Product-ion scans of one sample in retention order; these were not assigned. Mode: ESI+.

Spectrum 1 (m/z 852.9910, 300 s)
> 380.147 38
> 398.153 313
> 399.162 140
> 400.238 37
> 560.234 25
> 706.430 999
> 706.620 160
> 707.418 770
> 708.420 252
> 708.747 25
> 709.447 41

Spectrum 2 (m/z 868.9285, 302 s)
> 366.116 197
> 398.122 168
> 399.197 256
> 400.242 89
> 453.866 100
> 458.147 86
> 510.084 144
> 560.337 393
> 562.210 207
> 568.710 71
> 595.679 129
> 615.128 131
> 616.088 103
> 619.027 74
> 624.553 87
> 666.365 103
> 673.115 79
> 706.151 327
> 706.400 577
> 706.600 253
> 707.377 844
> 708.490 182
> 709.334 99
> 709.560 81
> 722.412 999
> 722.645 132
> 723.328 554
> 723.554 79
> 723.778 96
> 724.297 136
> 779.428 82
> 787.710 75
> 788.263 190
> 795.303 71
> 825.054 76
> 850.116 86

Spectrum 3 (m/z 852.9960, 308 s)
> 352.990 38
> 368.336 26
> 378.834 55
> 381.111 50
> 381.866 40
> 398.181 337
> 399.108 164
> 426.115 33
> 449.803 72
> 526.648 78
> 554.897 27
> 556.959 32
> 560.178 40
> 561.290 50
> 567.928 35
> 571.147 79
> 589.134 38
> 605.053 28
> 620.866 44
> 706.351 999
> 706.571 145
> 707.295 874
> 707.476 255
> 708.341 208
> 709.447 73
> 756.771 22
> 757.459 51
> 760.021 30
> 778.178 60
> 788.219 65
> 789.054 33
> 790.304 37
> 817.461 29
> 834.272 52
> 836.179 46
> 851.491 58

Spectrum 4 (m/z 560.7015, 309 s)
> 325.991 274
> 339.114 71
> 380.147 130
> 381.142 45
> 398.109 999
> 398.279 250
> 399.280 868
> 400.159 833
> 410.864 81
> 543.147 353
> 544.147 128

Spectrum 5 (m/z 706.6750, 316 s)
> 381.111 66
> 397.996 156
> 441.052 109
> 458.928 197
> 462.888 133
> 463.942 152
> 506.023 423
> 508.966 104
> 509.122 93
> 560.118 626
> 560.289 999
> 561.326 742
> 570.287 231
> 571.178 150
> 616.147 594
> 623.954 48
> 644.239 141
> 659.305 577
> 663.459 318
> 676.210 362
> 683.116 210
> 687.145 32
> 688.178 159
> 689.147 803
> 690.473 457
> 691.396 136

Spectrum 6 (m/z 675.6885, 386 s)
> 415.171 39
> 518.171 33
> 528.193 55
> 534.191 27
> 556.248 23
> 585.313 209
> 586.267 93
> 587.392 29
> 603.312 78
> 611.310 60
> 612.321 21
> 613.309 201
> 614.344 68
> 629.398 183
> 630.398 49
> 631.312 999
> 631.578 52
> 632.273 294
> 633.245 70
> 639.321 85
> 640.358 43
> 647.338 173
> 648.330 72
> 657.315 950
> 657.605 21
> 658.311 298
> 659.229 61

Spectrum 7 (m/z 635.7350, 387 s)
> 321.972 29
> 420.947 59
> 504.084 103
> 505.106 20
> 599.226 34
> 617.305 999
> 618.265 298
> 619.295 89

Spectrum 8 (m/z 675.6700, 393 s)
> 382.022 35
> 415.085 47
> 422.084 31
> 436.990 35
> 498.053 31
> 500.086 44
> 521.209 48
> 528.284 82
> 528.485 38
> 534.132 50
> 534.312 26
> 544.165 47
> 562.818 28
> 585.243 181
> 586.246 137
> 590.397 67
> 603.220 45
> 613.354 145
> 614.255 71
> 629.303 181
> 629.483 121
> 630.258 64
> 631.284 999
> 632.247 262
> 632.385 70
> 633.283 73
> 639.334 67
> 640.422 44
> 640.928 30
> 647.294 93
> 648.390 111
> 656.272 28
> 657.308 682
> 657.560 41
> 658.299 230
> 659.392 30

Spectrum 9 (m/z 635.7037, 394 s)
> 293.021 47
> 334.147 22
> 410.178 49
> 421.025 29
> 422.318 143
> 428.116 61
> 457.928 42
> 473.271 27
> 505.154 59
> 505.999 104
> 516.897 37
> 524.053 78
> 532.084 36
> 533.959 41
> 541.991 24
> 572.960 49
> 575.803 33
> 588.084 32
> 592.396 24
> 594.086 33
> 599.175 50
> 599.386 54
> 600.366 49
> 604.273 42
> 605.023 71
> 607.055 96
> 608.272 23
> 617.321 999
> 618.247 443
> 619.182 40
> 619.366 86

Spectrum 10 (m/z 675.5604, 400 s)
> 192.084 42
> 256.053 48
> 360.053 45
> 451.773 39
> 480.835 86
> 490.276 40
> 503.125 40
> 518.116 55
> 528.094 112
> 528.315 54
> 536.397 53
> 537.115 37
> 544.061 37
> 544.247 36
> 556.188 67
> 585.188 310
> 603.136 70
> 604.441 53
> 611.313 67
> 613.291 152
> 618.179 70
> 629.243 269
> 631.262 999
> 631.422 138
> 631.601 94
> 632.214 288
> 632.467 79
> 633.248 108
> 639.284 78
> 647.343 88
> 648.319 109
> 649.397 35
> 657.330 966
> 658.233 382
> 658.365 60
> 659.369 44

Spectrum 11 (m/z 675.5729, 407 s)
> 320.115 47
> 368.933 41
> 433.212 43
> 460.178 54
> 511.085 59
> 528.185 73
> 534.193 38
> 540.053 68
> 548.085 35
> 556.085 38
> 562.553 38
> 569.361 108
> 585.103 131
> 585.312 135
> 586.214 98
> 603.315 54
> 604.271 38
> 611.227 43
> 612.209 50
> 613.234 222
> 614.147 58
> 629.278 162
> 630.290 71
> 631.276 999
> 632.212 334
> 632.710 41
> 633.327 152
> 639.423 62
> 640.251 78
> 647.261 233
> 648.374 53
> 656.429 40
> 657.268 745
> 657.495 104
> 658.223 235
> 658.377 39

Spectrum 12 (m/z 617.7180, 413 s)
> 181.046 102
> 182.022 39
> 185.107 42
> 208.933 192
> 211.084 26
> 213.084 24
> 263.959 28
> 281.115 23
> 292.901 41
> 293.935 34
> 294.086 37
> 295.932 92
> 296.181 43
> 321.998 999
> 323.032 249
> 391.866 28
> 392.997 419
> 394.039 153
> 395.118 22
> 408.400 47
> 408.864 116
> 409.075 153
> 410.216 50
> 420.309 85
> 421.010 889
> 421.296 60
> 422.052 268
> 423.241 45
> 472.898 28
> 503.022 22
> 503.984 45
> 505.089 31
> 517.181 37
> 569.213 21
> 582.179 22
> 599.147 32

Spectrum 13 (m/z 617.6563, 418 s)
> 181.144 109
> 208.973 92
> 277.084 23
> 291.866 30
> 295.943 47
> 296.868 45
> 309.116 49
> 321.116 54
> 321.999 850
> 322.772 51
> 323.049 104
> 323.902 44
> 335.899 76
> 391.751 45
> 392.250 173
> 392.806 37
> 393.122 199
> 393.981 185
> 406.965 52
> 409.083 57
> 413.178 25
> 420.084 31
> 421.066 999
> 421.696 71
> 422.104 238
> 504.177 36
> 534.178 31
> 536.141 44
> 544.397 28
> 598.116 41
> 599.352 65
> 601.022 25

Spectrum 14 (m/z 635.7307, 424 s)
> 312.084 22
> 321.935 55
> 386.991 26
> 409.002 33
> 423.015 109
> 424.137 45
> 449.272 28
> 464.228 136
> 467.241 27
> 492.164 111
> 493.106 20
> 546.115 25
> 577.053 44
> 591.332 46
> 592.115 22
> 616.202 47
> 616.554 31
> 617.308 999
> 618.088 66
> 618.312 241
> 619.327 36
> 634.149 49

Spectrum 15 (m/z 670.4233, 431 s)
> 216.147 33
> 225.835 23
> 259.054 46
> 261.044 23
> 355.967 42
> 368.991 25
> 384.134 35
> 385.031 25
> 396.166 74
> 397.107 30
> 397.969 49
> 398.139 52
> 399.165 123
> 412.108 432
> 413.069 92
> 413.241 33
> 414.151 999
> 415.146 213
> 431.834 29
> 459.970 24
> 498.491 24
> 513.928 20
> 541.147 20
> 624.085 23
> 637.363 55
> 640.295 666
> 641.265 107
> 651.149 24
> 651.966 64
> 652.262 79
> 668.334 30

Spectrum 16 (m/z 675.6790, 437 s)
> 414.958 77
> 415.370 35
> 461.195 36
> 500.185 29
> 530.370 35
> 534.392 34
> 535.063 32
> 542.189 40
> 545.122 40
> 562.259 70
> 569.208 47
> 573.491 26
> 585.277 377
> 586.254 101
> 603.248 24
> 611.258 25
> 613.190 116
> 613.434 29
> 614.335 51
> 629.239 117
> 629.510 63
> 630.343 57
> 631.315 999
> 632.307 504
> 633.202 52
> 639.307 70
> 640.059 25
> 640.290 29
> 647.241 78
> 656.137 27
> 656.367 34
> 657.271 783
> 658.241 184
> 658.399 67
> 659.279 68
> 659.611 31

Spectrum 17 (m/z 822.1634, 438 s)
> 304.022 361
> 336.022 471
> 364.271 368
> 378.803 330
> 385.334 272
> 411.897 465
> 415.991 336
> 426.147 292
> 439.989 438
> 480.961 378
> 483.147 484
> 510.051 539
> 523.022 215
> 541.084 340
> 566.182 319
> 568.022 305
> 573.928 344
> 588.147 301
> 599.178 258
> 620.371 753
> 637.116 471
> 650.272 283
> 682.329 744
> 692.053 500
> 721.178 428
> 736.492 411
> 739.365 235
> 747.078 999
> 756.304 283
> 777.272 218
> 777.465 267
> 787.301 485
> 788.183 614
> 802.367 661
> 803.187 779
> 804.264 825

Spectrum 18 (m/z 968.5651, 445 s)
> 407.952 27
> 425.998 37
> 438.027 73
> 440.014 24
> 566.099 170
> 567.062 37
> 646.192 21
> 664.225 142
> 665.213 92
> 666.211 48
> 681.782 24
> 682.165 90
> 683.197 28
> 693.838 21
> 694.283 307
> 695.234 121
> 712.258 53
> 713.281 42
> 948.478 79
> 949.447 65
> 950.335 999
> 950.705 39
> 951.202 431
> 951.403 62

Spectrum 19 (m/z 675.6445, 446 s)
> 415.012 24
> 415.935 21
> 445.899 24
> 463.904 34
> 490.054 22
> 528.231 74
> 529.127 27
> 556.152 31
> 569.286 30
> 574.960 30
> 575.184 26
> 585.279 221
> 586.295 24
> 603.217 38
> 603.426 46
> 611.211 27
> 611.406 35
> 612.523 38
> 613.262 116
> 613.408 22
> 614.174 56
> 614.424 40
> 615.254 31
> 629.315 125
> 630.267 106
> 631.257 999
> 632.279 311
> 632.918 23
> 633.315 48
> 639.342 57
> 647.364 140
> 648.316 88
> 656.122 37
> 657.295 762
> 658.269 284
> 659.234 39

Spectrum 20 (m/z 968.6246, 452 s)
> 426.032 37
> 437.888 32
> 440.014 39
> 518.854 29
> 565.050 21
> 566.070 154
> 567.081 79
> 647.307 26
> 661.091 23
> 663.799 34
> 664.168 191
> 665.281 97
> 666.147 45
> 667.122 20
> 681.815 44
> 682.143 86
> 683.017 39
> 694.206 262
> 694.799 45
> 695.268 159
> 711.561 23
> 712.168 77
> 713.123 94
> 767.072 38
> 796.195 23
> 802.284 34
> 838.303 23
> 937.131 36
> 948.385 33
> 948.654 25
> 948.998 42
> 949.450 126
> 949.771 23
> 950.298 999
> 951.219 431
> 951.473 41

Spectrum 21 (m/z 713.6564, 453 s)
> 228.053 45
> 272.991 42
> 278.710 63
> 356.178 51
> 375.115 52
> 394.807 59
> 412.930 50
> 421.991 57
> 438.913 267
> 440.934 263
> 470.210 76
> 528.023 69
> 547.178 55
> 558.094 68
> 599.241 45
> 610.085 47
> 612.096 53
> 618.212 60
> 641.991 79
> 651.991 42
> 659.178 81
> 661.186 75
> 664.146 156
> 666.191 77
> 679.255 57
> 681.724 155
> 681.991 102
> 682.158 125
> 682.959 62
> 692.929 64
> 694.222 216
> 695.184 999
> 696.125 286
> 696.327 161
> 697.254 294
> 711.736 57

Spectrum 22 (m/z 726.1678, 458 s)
> 444.905 51
> 445.863 24
> 457.957 35
> 458.972 20
> 472.970 45
> 473.926 26
> 483.991 32
> 485.010 22
> 486.975 132
> 487.995 39
> 500.083 67
> 501.132 29
> 502.001 999
> 502.932 243
> 579.179 21
> 579.647 61
> 579.975 32

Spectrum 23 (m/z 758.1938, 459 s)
> 458.025 23
> 473.856 31
> 476.929 113
> 477.847 39
> 486.817 23
> 487.983 21
> 488.874 29
> 501.950 237
> 502.892 72
> 504.986 75
> 506.068 23
> 518.991 98
> 519.962 49
> 531.956 57
> 533.128 21
> 533.986 999
> 534.994 171
> 615.845 33
> 616.218 22
> 616.715 67
> 617.024 31
> 738.187 31
> 738.504 25
> 739.293 36
> 740.330 20

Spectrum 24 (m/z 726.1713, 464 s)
> 229.868 26
> 444.872 57
> 457.982 26
> 459.782 39
> 473.884 34
> 483.963 36
> 486.895 151
> 487.755 21
> 499.880 34
> 501.106 36
> 501.953 999
> 502.943 290
> 530.743 37
> 558.694 22
> 579.322 61
> 579.562 50
> 579.891 69
> 580.865 21
> 591.019 24
> 593.055 21
> 665.022 25
> 709.130 29

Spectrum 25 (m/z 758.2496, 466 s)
> 374.991 103
> 412.043 197
> 433.772 116
> 470.959 100
> 476.819 146
> 477.010 165
> 486.916 116
> 500.242 190
> 501.994 419
> 503.024 210
> 504.969 318
> 505.854 129
> 519.094 290
> 519.970 217
> 533.934 999
> 534.110 126
> 535.125 283
> 557.617 102
> 574.928 97
> 589.212 99
> 590.343 125
> 594.383 111
> 612.172 157
> 631.023 123
> 658.154 102
> 671.337 140
> 677.263 99
> 698.491 88
> 700.116 96
> 710.116 169
> 711.095 174
> 738.503 186
> 739.422 408
> 739.582 111
> 740.216 155
> 740.430 112

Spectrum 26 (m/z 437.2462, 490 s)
> 224.021 39
> 260.895 38
> 286.866 105
> 302.896 999
> 304.897 170
> 332.866 51
> 391.021 45
> 392.897 126
> 419.022 55

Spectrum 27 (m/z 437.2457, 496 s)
> 169.823 21
> 302.933 999
> 400.084 348
> 404.927 96
> 419.056 128
> 419.219 21

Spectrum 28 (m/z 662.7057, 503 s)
> 245.981 39
> 303.956 85
> 304.884 28
> 312.005 47
> 319.025 23
> 329.994 252
> 330.961 63
> 331.992 26
> 333.970 39
> 347.987 999
> 348.959 171
> 349.079 23
> 371.944 30
> 405.080 28
> 449.987 192
> 451.006 32
> 495.084 21
> 542.110 41
> 560.068 109
> 560.159 21
> 561.132 63
> 578.081 28
> 645.145 25
> 646.346 25

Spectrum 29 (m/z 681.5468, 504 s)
> 212.927 108
> 250.249 201
> 282.991 167
> 323.834 94
> 329.960 124
> 368.948 102
> 385.108 127
> 403.027 90
> 404.045 120
> 404.972 116
> 406.153 88
> 417.029 88
> 419.084 122
> 457.089 155
> 474.988 98
> 475.156 105
> 494.107 130
> 509.991 106
> 526.178 104
> 543.048 94
> 543.991 126
> 547.183 90
> 551.254 121
> 575.331 168
> 617.289 147
> 618.381 141
> 619.554 106
> 627.281 549
> 644.980 179
> 645.249 539
> 646.249 182
> 662.291 109
> 663.276 999
> 664.304 133
> 665.253 181
> 665.487 113

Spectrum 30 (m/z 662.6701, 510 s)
> 203.967 21
> 221.040 23
> 246.054 26
> 301.005 50
> 303.919 46
> 304.991 22
> 312.022 67
> 318.063 58
> 318.977 20
> 329.999 300
> 331.058 105
> 333.991 31
> 347.968 999
> 348.973 233
> 350.002 45
> 440.891 22
> 450.008 195
> 495.107 29
> 516.047 25
> 542.068 40
> 559.976 50
> 560.163 29
> 561.138 84
> 578.076 21
> 607.233 22
> 644.182 79
> 645.232 41

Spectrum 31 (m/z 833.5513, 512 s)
> 349.775 175
> 361.135 293
> 388.977 186
> 410.988 318
> 421.028 195
> 422.154 154
> 479.804 212
> 504.290 314
> 525.084 170
> 574.246 257
> 591.208 393
> 592.159 180
> 601.230 545
> 601.976 162
> 602.327 162
> 603.485 188
> 609.239 130
> 618.290 261
> 620.215 268
> 691.053 181
> 714.399 725
> 731.397 203
> 733.147 178
> 773.307 352
> 787.149 199
> 797.246 219
> 800.335 189
> 813.332 216
> 814.231 953
> 814.442 427
> 814.919 219
> 815.422 999
> 816.267 335
> 816.623 185
> 817.473 129
> 817.749 173

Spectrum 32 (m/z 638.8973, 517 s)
> 196.990 36
> 366.059 56
> 366.327 24
> 381.002 30
> 396.288 20
> 397.022 29
> 398.175 478
> 399.180 60
> 399.897 26
> 408.866 38
> 456.366 36
> 468.209 955
> 469.198 422
> 470.141 110
> 512.187 30
> 513.116 25
> 525.240 22
> 536.374 47
> 554.155 60
> 554.349 25
> 576.334 25
> 578.064 25
> 589.199 35
> 620.348 999
> 621.293 184
> 621.528 50
> 622.286 77
> 622.455 35

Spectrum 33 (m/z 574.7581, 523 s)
> 320.030 39
> 334.050 31
> 347.998 43
> 433.113 305
> 434.027 92
> 447.154 52
> 460.147 65
> 461.135 59
> 483.241 22
> 489.191 25
> 530.272 30
> 546.282 999
> 547.333 296
> 548.380 25
> 556.299 34

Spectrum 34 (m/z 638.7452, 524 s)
> 218.897 112
> 233.879 145
> 380.089 292
> 385.834 129
> 398.099 448
> 399.085 320
> 452.897 125
> 466.987 227
> 468.177 999
> 469.212 137
> 493.022 263
> 496.092 222
> 508.022 154
> 512.178 208
> 512.465 267
> 516.962 204
> 521.303 127
> 524.192 483
> 524.371 109
> 526.272 112
> 526.991 116
> 537.094 207
> 538.009 274
> 548.397 142
> 548.960 236
> 554.085 206
> 580.241 168
> 589.178 218
> 590.085 156
> 602.115 165
> 610.335 117
> 619.204 497
> 620.238 687
> 620.571 120
> 621.392 327
> 622.237 609

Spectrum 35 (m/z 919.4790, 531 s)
> 386.957 37
> 443.015 130
> 444.000 27
> 471.003 999
> 471.960 215

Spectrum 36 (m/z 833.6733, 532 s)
> 248.074 50
> 319.741 39
> 352.744 42
> 362.141 47
> 389.056 55
> 389.826 42
> 412.068 50
> 424.095 51
> 438.897 37
> 445.110 77
> 502.175 662
> 503.072 260
> 503.259 36
> 504.023 46
> 524.196 37
> 569.991 39
> 573.313 181
> 589.428 45
> 601.279 999
> 602.224 427
> 603.282 60
> 649.241 37
> 687.441 67
> 714.396 965
> 715.352 368
> 715.520 105
> 716.427 64
> 731.277 55
> 763.459 38
> 772.308 48
> 788.254 40
> 797.553 36
> 798.560 44
> 814.285 147
> 815.497 88
> 816.487 116

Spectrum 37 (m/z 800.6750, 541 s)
> 302.999 98
> 361.122 95
> 365.960 58
> 368.915 62
> 379.966 58
> 387.043 401
> 388.061 67
> 395.098 150
> 396.102 269
> 397.086 67
> 399.121 87
> 405.022 54
> 408.086 349
> 409.137 80
> 419.136 54
> 450.194 72
> 523.030 97
> 524.940 75
> 543.020 62
> 547.680 65
> 576.317 134
> 588.282 233
> 589.264 86
> 620.243 73
> 628.478 56
> 630.396 999
> 631.364 304
> 631.603 54
> 673.360 117
> 721.272 55
> 737.867 57
> 781.296 135
> 782.484 994
> 783.005 114
> 783.554 306
> 784.508 231

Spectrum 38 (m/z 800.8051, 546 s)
> 387.043 118
> 408.178 304
> 471.996 64
> 475.178 55
> 476.365 68
> 489.063 51
> 490.345 54
> 492.947 65
> 520.955 68
> 522.948 129
> 553.618 73
> 589.351 49
> 628.310 49
> 630.362 354
> 631.426 193
> 632.406 64
> 653.429 73
> 658.209 70
> 670.273 79
> 681.022 57
> 697.258 140
> 697.653 56
> 716.368 63
> 737.249 135
> 755.338 53
> 756.584 47
> 765.432 55
> 781.070 456
> 781.304 793
> 781.835 85
> 782.368 526
> 782.636 256
> 783.183 999
> 783.469 224
> 784.121 104
> 784.306 48

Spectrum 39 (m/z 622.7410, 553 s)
> 396.121 105
> 398.072 46
> 399.022 25
> 401.897 25
> 450.225 24
> 451.122 24
> 452.229 999
> 453.202 359
> 454.192 55
> 477.990 23
> 502.054 22
> 538.298 30
> 540.275 21
> 590.615 25
> 604.407 319
> 605.358 185
> 606.362 36
> 606.618 23

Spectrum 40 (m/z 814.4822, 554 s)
> 280.053 178
> 410.208 154
> 419.957 185
> 422.114 541
> 516.974 625
> 518.029 801
> 519.046 234
> 521.006 166
> 590.361 847
> 600.315 143
> 602.057 305
> 641.198 245
> 643.250 221
> 644.317 279
> 646.504 150
> 670.468 158
> 684.351 176
> 711.195 999
> 711.566 185
> 711.993 168
> 712.349 522
> 713.194 279
> 714.132 207
> 728.318 216
> 729.294 263
> 735.459 140
> 769.202 156
> 777.273 193
> 794.434 259
> 795.423 616
> 796.383 880
> 796.591 220
> 796.873 218
> 797.467 367
> 798.505 644
> 812.458 326

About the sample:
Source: Fungi
Mass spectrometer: amaZon X
Preparation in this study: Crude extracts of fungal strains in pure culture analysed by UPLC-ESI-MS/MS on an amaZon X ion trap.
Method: UPLC-ESI-MS/MS, amaZon X
Setting: root endosphere isolate
Material: crude extract of pure fungal culture
Data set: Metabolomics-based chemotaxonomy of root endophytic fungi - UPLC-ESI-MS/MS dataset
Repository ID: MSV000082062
